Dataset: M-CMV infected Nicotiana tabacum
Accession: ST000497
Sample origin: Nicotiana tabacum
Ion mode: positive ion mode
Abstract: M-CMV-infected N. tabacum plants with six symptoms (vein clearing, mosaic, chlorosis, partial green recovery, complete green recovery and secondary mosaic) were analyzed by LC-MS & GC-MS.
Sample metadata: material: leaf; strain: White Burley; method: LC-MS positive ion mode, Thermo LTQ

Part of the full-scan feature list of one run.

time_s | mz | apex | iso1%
375 | 955.9 | 2.0e4 | -
375 | 632.6 | 2.0e4 | -
375 | 953.5 | 1.9e4 | 79
375 | 855.3 | 1.4e4 | -
376 | 887.8 | 3.5e4 | -
376 | 950.6 | 1.9e4 | -
376 | 980.0 | 1.9e4 | -
376 | 681.9 | 1.8e4 | -
376 | 855.6 | 1.6e4 | -
376 | 659.7 | 1.5e4 | -
376 | 934.6 | 1.4e4 | -
376 | 823.6 | 1.3e4 | -
376 | 758.7 | 1.3e4 | -
376 | 993.8 | 1.1e4 | -
376 | 141.1 | 2.6e4 | -
376 | 789.8 | 2.5e4 | -
376 | 640.6 | 2.1e4 | 57
376 | 802.6 | 1.7e4 | -
376 | 948.8 | 1.5e4 | -
376 | 445.4 | 1.5e4 | -
376 | 851.7 | 1.3e4 | -
376 | 653.6 | 1.2e4 | -
376 | 419.4 | 1.2e4 | -
376 | 899.9 | 1.1e4 | 83
376 | 896.9 | 1.1e4 | -
377 | 937.9 | 3.8e4 | 93
377 | 784.5 | 3.4e4 | -
377 | 638.6 | 3.0e4 | -
377 | 785.4 | 2.8e4 | -
377 | 654.5 | 2.6e4 | -
377 | 637.6 | 1.9e4 | -
377 | 858.7 | 1.8e4 | -
377 | 948.3 | 1.7e4 | -
377 | 840.4 | 1.7e4 | -
377 | 893.6 | 1.6e4 | -
377 | 991.9 | 1.5e4 | 64
377 | 884.2 | 1.5e4 | -
377 | 468.3 | 1.2e4 | -
377 | 795.3 | 1.2e4 | -
377 | 839.1 | 1.1e4 | -
